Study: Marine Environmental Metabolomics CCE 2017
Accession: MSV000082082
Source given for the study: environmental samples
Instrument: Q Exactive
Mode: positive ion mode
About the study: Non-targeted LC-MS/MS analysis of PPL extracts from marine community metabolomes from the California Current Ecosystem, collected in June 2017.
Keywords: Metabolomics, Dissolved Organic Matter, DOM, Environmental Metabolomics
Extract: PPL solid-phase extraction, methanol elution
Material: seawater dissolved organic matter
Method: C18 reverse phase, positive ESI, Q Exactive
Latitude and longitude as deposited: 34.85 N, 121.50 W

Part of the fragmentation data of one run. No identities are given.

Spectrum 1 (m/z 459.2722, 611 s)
[81.070,95%], [83.086,28%], [93.070,39%], [95.086,94%], [97.101,73%], [105.070,72%], [107.086,95%], [109.065,32%], [109.101,100%], [119.086,77%], [121.102,67%], [123.117,88%], [133.101,82%], [135.117,33%], [145.101,29%], [147.117,75%], [157.101,33%], [159.117,54%], [161.133,25%], [173.133,34%], [223.150,25%], [447.347,34%]

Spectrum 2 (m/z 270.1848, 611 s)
[107.085,10%], [125.059,9%], [135.117,11%], [164.879,9%], [189.076,9%], [207.829,10%], [214.123,13%], [270.187,100%]

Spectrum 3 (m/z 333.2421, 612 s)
[81.070,23%], [85.101,100%], [91.054,18%], [93.070,28%], [95.086,23%], [105.070,24%], [107.086,28%], [109.101,27%], [119.086,31%], [133.101,24%], [143.086,22%], [145.102,30%], [157.101,28%], [159.117,70%], [171.117,31%], [173.132,25%], [183.117,21%], [185.133,28%], [297.221,17%], [315.196,19%], [315.232,22%], [333.243,25%]

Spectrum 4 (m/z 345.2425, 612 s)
[81.070,26%], [93.070,15%], [95.086,20%], [97.101,39%], [107.085,20%], [109.101,31%], [119.086,18%], [121.101,8%], [133.101,15%], [143.085,16%], [145.101,24%], [157.101,13%], [159.117,33%], [171.117,15%], [173.133,16%], [183.117,16%], [197.132,9%], [201.128,15%], [313.179,8%], [327.194,15%], [327.232,20%], [345.243,100%]

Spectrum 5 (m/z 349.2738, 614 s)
[85.101,100%], [93.070,15%], [95.086,16%], [105.070,16%], [107.086,16%], [109.101,23%], [119.085,22%], [121.101,14%], [131.086,13%], [133.102,17%], [145.101,19%], [147.117,13%], [157.102,17%], [159.117,17%], [171.117,14%], [173.133,22%], [175.148,12%], [187.148,13%], [301.253,28%], [313.252,17%], [331.264,24%], [349.275,16%]

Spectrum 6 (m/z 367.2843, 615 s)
[81.070,16%], [85.101,100%], [95.086,17%], [105.070,10%], [107.086,16%], [109.101,17%], [119.086,20%], [121.102,15%], [133.101,14%], [145.101,15%], [157.101,13%], [159.117,15%], [173.133,16%], [175.148,25%], [185.133,13%], [187.149,18%], [193.159,10%], [199.148,12%], [201.163,11%], [301.251,24%], [313.252,16%], [331.264,22%]

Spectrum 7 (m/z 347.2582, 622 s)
[81.070,22%], [85.101,100%], [95.085,36%], [107.086,25%], [109.101,22%], [119.086,23%], [131.086,17%], [133.102,21%], [145.101,19%], [151.112,14%], [157.101,31%], [159.117,21%], [171.117,30%], [173.133,60%], [185.133,30%], [187.148,14%], [197.132,18%], [199.148,15%], [311.236,13%], [315.158,22%], [329.248,28%], [347.259,38%]

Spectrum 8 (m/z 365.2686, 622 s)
[85.101,83%], [95.086,9%], [107.085,8%], [119.086,13%], [131.086,14%], [133.101,9%], [145.101,11%], [147.117,8%], [157.101,12%], [159.117,9%], [161.133,8%], [171.117,12%], [173.133,100%], [183.117,7%], [185.133,20%], [187.148,9%], [191.143,7%], [197.133,12%], [199.148,12%], [217.159,11%], [311.237,12%], [329.248,24%]

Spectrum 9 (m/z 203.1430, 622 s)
[119.086,3%], [133.101,1%], [142.077,1%], [143.086,1%], [145.101,1%], [147.117,1%], [155.085,1%], [156.093,1%], [157.101,5%], [159.117,1%], [161.096,1%], [161.133,3%], [170.109,12%], [185.133,30%], [203.143,100%]

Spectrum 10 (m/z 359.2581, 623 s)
[93.070,25%], [95.086,47%], [97.101,100%], [105.070,32%], [107.086,35%], [109.101,70%], [119.086,45%], [121.101,34%], [133.101,40%], [145.101,38%], [157.101,45%], [159.117,37%], [171.117,31%], [173.133,81%], [183.117,25%], [185.133,44%], [187.148,51%], [197.133,24%], [199.148,25%], [215.143,39%], [341.248,61%], [359.259,79%]

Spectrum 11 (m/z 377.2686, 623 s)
[81.070,17%], [93.070,15%], [95.086,22%], [97.101,55%], [105.070,17%], [107.086,24%], [109.101,38%], [119.086,26%], [121.101,19%], [131.086,18%], [133.101,27%], [145.101,21%], [157.101,22%], [159.117,23%], [171.117,19%], [173.133,100%], [183.117,22%], [185.133,24%], [187.149,30%], [197.133,18%], [341.248,22%], [377.273,16%]

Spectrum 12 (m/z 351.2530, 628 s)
[81.070,20%], [93.070,20%], [95.086,17%], [99.044,13%], [105.070,15%], [107.086,38%], [109.101,100%], [119.086,11%], [121.101,24%], [123.117,22%], [135.117,14%], [145.101,20%], [147.117,13%], [151.112,15%], [163.112,60%], [181.123,34%], [191.107,40%], [209.116,17%], [227.128,32%], [265.180,20%], [333.243,12%], [351.252,21%]

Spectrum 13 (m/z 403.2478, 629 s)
[79.054,8%], [91.054,10%], [93.070,10%], [95.086,71%], [105.070,23%], [107.086,16%], [109.101,15%], [119.086,20%], [123.081,10%], [125.060,8%], [131.086,13%], [133.101,100%], [137.096,18%], [149.096,16%], [151.076,18%], [161.133,46%], [169.086,38%], [177.091,15%], [195.102,20%], [213.112,13%], [385.237,15%], [403.247,25%]

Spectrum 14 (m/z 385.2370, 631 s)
[81.070,7%], [95.086,12%], [97.101,7%], [105.070,6%], [107.086,10%], [109.101,12%], [119.085,7%], [121.065,8%], [121.101,18%], [123.081,10%], [133.101,11%], [135.080,7%], [145.101,8%], [159.117,9%], [171.116,7%], [185.133,7%], [189.129,6%], [197.132,7%], [324.326,10%], [367.224,8%], [367.264,8%], [385.237,100%]

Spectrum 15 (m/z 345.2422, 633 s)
[81.070,6%], [93.070,9%], [95.016,5%], [105.070,6%], [107.085,9%], [109.101,21%], [119.085,18%], [121.101,8%], [123.117,7%], [133.101,8%], [135.117,6%], [145.101,6%], [147.116,6%], [149.096,6%], [157.102,17%], [159.117,9%], [173.132,6%], [185.133,7%], [225.165,6%], [327.195,7%], [327.232,19%], [345.241,100%]

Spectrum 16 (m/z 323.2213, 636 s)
[81.070,75%], [95.086,74%], [105.070,30%], [107.086,89%], [109.065,72%], [109.101,73%], [119.086,77%], [121.101,79%], [123.081,44%], [123.117,100%], [125.096,32%], [133.101,69%], [135.117,41%], [139.112,95%], [147.117,73%], [157.101,28%], [173.134,28%], [179.143,32%], [251.124,29%], [277.145,33%], [305.208,57%], [305.245,30%]

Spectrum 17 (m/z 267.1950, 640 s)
[81.070,17%], [83.086,6%], [95.086,23%], [97.101,5%], [98.984,21%], [105.070,5%], [109.101,17%], [119.086,6%], [121.101,5%], [123.081,11%], [123.117,12%], [133.101,11%], [155.085,14%], [161.096,5%], [207.118,5%], [207.175,100%], [221.190,18%], [225.128,23%], [225.185,12%], [226.036,5%], [249.186,11%], [267.197,46%]

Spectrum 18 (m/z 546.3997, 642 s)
[85.101,22%], [87.044,10%], [89.060,100%], [93.070,9%], [116.071,14%], [121.065,37%], [130.050,42%], [133.086,78%], [134.081,37%], [135.081,9%], [144.066,58%], [147.081,13%], [149.096,14%], [165.091,34%], [177.112,25%], [190.071,51%], [209.117,16%], [247.206,29%], [291.232,43%], [335.258,9%], [403.233,24%], [529.376,25%]

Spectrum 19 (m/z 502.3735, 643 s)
[85.101,26%], [89.060,100%], [91.055,5%], [93.070,5%], [109.101,5%], [121.065,57%], [133.086,71%], [135.080,8%], [147.080,8%], [149.096,21%], [165.091,47%], [177.113,27%], [177.126,5%], [209.118,16%], [247.206,16%], [291.231,38%], [335.257,6%], [344.935,5%], [359.207,48%], [404.277,15%], [447.350,4%], [485.347,21%]

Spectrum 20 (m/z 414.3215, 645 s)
[85.101,13%], [89.060,46%], [91.054,5%], [93.070,8%], [95.086,5%], [107.085,5%], [109.101,6%], [121.065,84%], [123.116,4%], [133.086,30%], [147.081,5%], [165.091,47%], [177.112,6%], [183.102,4%], [209.117,6%], [243.171,4%], [271.154,100%], [291.230,5%], [369.125,7%], [396.420,13%], [397.295,18%], [406.951,4%]

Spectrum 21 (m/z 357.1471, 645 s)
[81.070,3%], [83.050,3%], [93.070,4%], [95.086,3%], [105.070,4%], [107.086,4%], [109.065,3%], [109.101,5%], [119.086,5%], [121.101,5%], [123.080,4%], [123.117,4%], [133.102,4%], [145.101,3%], [147.117,5%], [149.060,3%], [157.101,4%], [159.117,3%], [296.292,3%], [339.229,9%], [357.148,100%]

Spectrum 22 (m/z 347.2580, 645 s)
[81.070,8%], [83.086,8%], [97.101,9%], [105.069,9%], [107.086,9%], [109.101,23%], [119.086,11%], [121.101,9%], [143.085,10%], [147.117,10%], [157.101,9%], [159.117,41%], [161.133,8%], [171.118,12%], [173.133,21%], [175.113,9%], [185.133,9%], [203.046,12%], [231.175,8%], [311.236,8%], [329.247,18%], [347.257,100%]

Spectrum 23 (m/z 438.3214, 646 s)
[81.070,20%], [95.086,27%], [107.086,19%], [121.101,25%], [133.101,17%], [135.117,23%], [147.117,15%], [149.096,19%], [153.127,21%], [161.133,28%], [185.133,17%], [199.148,19%], [283.242,34%], [318.279,30%], [343.264,33%], [360.290,18%], [361.274,23%], [378.301,28%], [379.284,18%], [402.301,42%], [420.311,100%], [438.322,52%]

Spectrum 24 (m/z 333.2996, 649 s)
[81.070,4%], [85.101,94%], [87.044,3%], [89.060,100%], [93.070,3%], [95.085,4%], [97.101,3%], [99.117,3%], [104.968,8%], [105.070,4%], [107.070,7%], [107.086,4%], [109.101,8%], [119.086,4%], [121.101,4%], [122.979,10%], [133.086,25%], [151.097,74%], [301.214,3%], [315.197,3%], [315.232,4%], [333.296,4%]

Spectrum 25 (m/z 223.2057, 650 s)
[81.070,10%], [85.101,12%], [93.070,5%], [95.086,19%], [97.065,3%], [107.086,11%], [109.101,24%], [111.080,8%], [112.967,2%], [113.096,13%], [121.101,16%], [123.117,5%], [125.096,7%], [129.127,8%], [135.117,5%], [158.973,4%], [165.164,6%], [167.143,16%], [179.180,2%], [181.159,2%], [205.195,7%], [223.206,100%]

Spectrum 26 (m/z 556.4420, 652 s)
[85.102,15%], [89.060,100%], [100.099,3%], [133.086,51%], [177.112,18%], [219.204,3%], [257.249,5%], [281.127,3%], [301.274,4%], [371.227,7%], [447.346,4%], [488.813,3%], [530.617,4%], [534.618,3%], [539.416,16%], [552.392,4%]

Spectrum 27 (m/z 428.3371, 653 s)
[81.070,45%], [83.086,39%], [85.102,14%], [93.070,20%], [95.086,56%], [97.101,40%], [107.085,10%], [109.101,44%], [111.117,20%], [121.065,10%], [121.101,20%], [123.117,21%], [133.101,22%], [135.117,27%], [147.117,18%], [161.133,16%], [163.148,9%], [175.148,17%], [271.155,16%], [301.289,38%], [319.300,100%], [336.327,75%]

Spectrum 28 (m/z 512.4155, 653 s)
[85.101,20%], [87.044,6%], [89.060,100%], [102.080,5%], [133.086,77%], [177.112,10%], [217.956,5%], [301.273,7%], [327.203,11%], [495.391,7%]

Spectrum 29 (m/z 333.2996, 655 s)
[85.101,41%], [89.060,100%], [97.101,1%], [99.117,2%], [107.070,8%], [130.087,2%], [133.086,20%], [151.097,53%], [333.302,2%]

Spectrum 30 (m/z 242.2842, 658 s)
[85.101,12%], [100.997,1%], [138.088,1%], [162.884,1%], [242.284,100%]

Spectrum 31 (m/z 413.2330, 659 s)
[81.070,2%], [91.054,1%], [93.070,1%], [95.086,2%], [107.086,2%], [109.101,1%], [129.970,1%], [133.101,2%], [135.116,2%], [145.101,2%], [149.096,1%], [175.076,1%], [188.983,8%], [234.882,1%], [242.095,22%], [301.107,44%], [413.233,100%]

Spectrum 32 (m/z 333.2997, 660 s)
[85.101,28%], [89.060,100%], [95.085,1%], [99.117,2%], [104.968,1%], [107.071,8%], [130.086,1%], [131.086,1%], [133.086,16%], [151.097,57%], [282.341,1%]

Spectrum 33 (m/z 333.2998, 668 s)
[77.023,3%], [81.070,5%], [85.101,20%], [89.060,100%], [133.086,19%], [151.097,30%]

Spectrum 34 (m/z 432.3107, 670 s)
[93.070,8%], [95.049,12%], [95.086,9%], [98.097,12%], [107.086,7%], [109.101,17%], [119.086,11%], [121.101,12%], [133.101,10%], [135.117,8%], [147.081,17%], [147.117,7%], [149.096,8%], [149.133,10%], [151.112,10%], [159.117,8%], [179.143,14%], [192.138,10%], [213.165,9%], [396.290,21%], [414.301,100%], [432.311,72%]

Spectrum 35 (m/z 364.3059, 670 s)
[85.101,25%], [89.060,92%], [107.070,4%], [133.086,29%], [134.036,4%], [147.060,4%], [151.097,100%], [161.081,6%], [179.092,7%], [303.696,5%], [319.285,20%], [347.282,7%]

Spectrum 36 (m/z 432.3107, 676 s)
[95.049,18%], [98.097,18%], [107.086,6%], [109.101,20%], [119.086,24%], [121.101,16%], [133.101,8%], [135.117,7%], [149.095,8%], [149.132,8%], [151.112,8%], [161.132,14%], [179.143,24%], [192.138,22%], [193.123,7%], [213.164,7%], [285.222,7%], [303.232,7%], [320.258,17%], [396.291,32%], [414.301,100%], [432.311,82%]

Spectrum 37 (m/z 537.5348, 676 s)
[281.295,30%], [282.279,100%], [299.305,27%], [310.310,2%], [537.535,8%]

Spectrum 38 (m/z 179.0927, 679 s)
[95.060,21%], [96.056,3%], [97.040,2%], [110.072,3%], [120.056,6%], [137.082,100%], [138.066,3%], [141.066,2%], [161.082,3%], [179.093,19%]

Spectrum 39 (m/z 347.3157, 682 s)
[85.101,17%], [89.060,100%], [107.071,3%], [133.086,19%], [151.097,40%], [240.796,3%], [246.151,3%]

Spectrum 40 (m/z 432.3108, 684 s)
[93.070,11%], [95.049,10%], [95.086,10%], [98.096,13%], [107.086,11%], [109.101,28%], [119.086,14%], [121.101,16%], [133.101,14%], [135.117,10%], [147.080,20%], [149.096,8%], [149.133,12%], [151.112,18%], [161.096,8%], [163.112,9%], [179.143,13%], [192.138,12%], [201.164,8%], [396.290,26%], [414.301,100%], [432.311,67%]

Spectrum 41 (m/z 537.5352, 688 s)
[281.295,29%], [282.279,100%], [299.305,16%], [537.535,6%]

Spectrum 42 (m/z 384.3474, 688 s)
[81.070,11%], [83.086,16%], [85.101,6%], [95.086,14%], [97.065,7%], [97.101,20%], [100.076,5%], [107.086,4%], [109.101,10%], [111.081,7%], [111.117,13%], [114.091,6%], [121.102,9%], [123.117,8%], [125.096,4%], [128.107,7%], [135.117,14%], [149.133,11%], [163.148,6%], [303.304,22%], [321.315,30%], [338.342,100%]

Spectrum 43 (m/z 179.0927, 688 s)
[95.060,25%], [96.056,3%], [97.040,2%], [110.071,3%], [120.056,6%], [137.082,100%], [138.066,2%], [161.083,3%], [179.093,17%]

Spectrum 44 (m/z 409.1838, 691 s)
[89.042,2%], [116.053,68%], [128.144,1%], [172.116,100%], [204.088,19%], [391.303,1%]

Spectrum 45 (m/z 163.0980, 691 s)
[79.029,3%], [81.045,37%], [82.053,34%], [95.061,10%], [97.076,6%], [98.071,8%], [99.055,3%], [120.056,3%], [121.076,1%], [122.072,100%], [123.079,30%], [136.087,30%], [140.082,26%], [163.098,85%]

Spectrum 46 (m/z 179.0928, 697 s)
[95.061,24%], [96.056,3%], [110.072,4%], [120.056,5%], [122.071,1%], [137.082,100%], [138.067,2%], [161.083,3%], [179.093,16%]

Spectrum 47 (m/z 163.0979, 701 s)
[79.029,5%], [81.045,44%], [82.053,35%], [95.061,11%], [97.076,5%], [98.071,8%], [99.055,2%], [107.060,1%], [120.056,1%], [121.076,3%], [122.072,100%], [123.079,35%], [136.087,29%], [140.082,26%], [146.072,2%], [163.098,89%]

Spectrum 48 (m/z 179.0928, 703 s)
[95.061,21%], [96.056,4%], [97.040,2%], [110.071,4%], [120.056,6%], [122.071,1%], [137.082,100%], [138.066,2%], [161.082,3%], [179.093,18%]

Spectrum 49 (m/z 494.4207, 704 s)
[79.054,15%], [81.070,37%], [82.065,28%], [89.060,32%], [91.054,8%], [95.086,32%], [109.101,21%], [117.070,10%], [119.086,9%], [123.117,6%], [131.086,9%], [133.086,8%], [133.101,6%], [145.102,8%], [159.117,20%], [216.197,21%], [231.211,8%], [239.151,8%], [243.212,40%], [260.237,100%], [278.248,7%], [312.254,9%]

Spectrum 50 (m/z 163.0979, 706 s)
[79.029,3%], [81.045,38%], [82.053,40%], [83.060,1%], [95.060,11%], [97.076,6%], [98.071,6%], [99.055,1%], [120.056,3%], [121.076,3%], [122.071,100%], [123.079,38%], [136.087,33%], [140.082,27%], [163.098,85%]

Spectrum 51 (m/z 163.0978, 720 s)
[79.029,4%], [81.045,35%], [82.053,36%], [95.060,12%], [97.076,4%], [98.071,7%], [99.055,3%], [120.056,2%], [121.077,3%], [122.071,100%], [123.079,33%], [136.087,34%], [140.082,26%], [146.071,1%], [163.098,89%]

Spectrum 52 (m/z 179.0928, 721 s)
[95.061,23%], [96.056,4%], [110.071,3%], [120.056,7%], [122.072,2%], [136.087,2%], [137.082,100%], [138.067,3%], [161.083,3%], [162.103,1%], [179.093,19%]

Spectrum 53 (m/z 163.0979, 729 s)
[79.029,4%], [81.045,43%], [82.053,34%], [95.061,11%], [97.076,7%], [98.072,6%], [109.076,1%], [120.056,3%], [121.076,2%], [122.071,100%], [123.079,31%], [136.087,37%], [140.082,28%], [148.087,1%], [163.098,89%]

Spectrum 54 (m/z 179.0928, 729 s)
[81.045,1%], [95.061,22%], [96.056,3%], [97.040,2%], [110.071,3%], [120.056,6%], [122.072,1%], [136.087,2%], [137.082,100%], [138.066,3%], [138.102,1%], [141.066,1%], [161.082,3%], [179.093,18%]

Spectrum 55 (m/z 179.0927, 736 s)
[95.060,23%], [96.056,4%], [97.040,2%], [110.071,3%], [120.056,7%], [122.072,1%], [137.082,100%], [138.066,3%], [138.103,1%], [161.083,3%], [179.093,16%]

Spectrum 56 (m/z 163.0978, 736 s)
[79.029,4%], [81.045,37%], [82.053,37%], [95.060,10%], [97.076,4%], [98.071,5%], [99.055,2%], [120.056,3%], [121.076,3%], [122.071,100%], [123.079,32%], [136.087,34%], [140.082,24%], [146.072,1%], [163.098,79%]

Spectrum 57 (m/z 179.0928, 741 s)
[95.060,23%], [96.056,4%], [97.040,2%], [110.071,3%], [120.056,7%], [122.071,2%], [136.087,1%], [137.082,100%], [138.066,3%], [138.103,1%], [161.082,3%], [162.103,1%], [179.093,17%]

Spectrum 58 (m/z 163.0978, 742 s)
[79.029,3%], [81.045,35%], [82.053,28%], [95.060,10%], [97.076,6%], [98.071,7%], [99.055,1%], [120.056,3%], [121.076,3%], [122.071,100%], [123.079,31%], [136.087,36%], [140.082,26%], [163.098,79%]

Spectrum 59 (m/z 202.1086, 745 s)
[79.029,3%], [93.045,7%], [95.061,2%], [96.044,1%], [119.060,2%], [120.056,17%], [121.063,4%], [132.969,3%], [134.071,4%], [150.066,1%], [161.082,100%], [179.093,15%], [202.109,19%]

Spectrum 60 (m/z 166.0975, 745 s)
[83.061,13%], [107.061,10%], [122.071,6%], [123.075,14%], [124.087,100%], [125.071,5%], [125.090,2%], [148.087,7%], [166.098,46%]
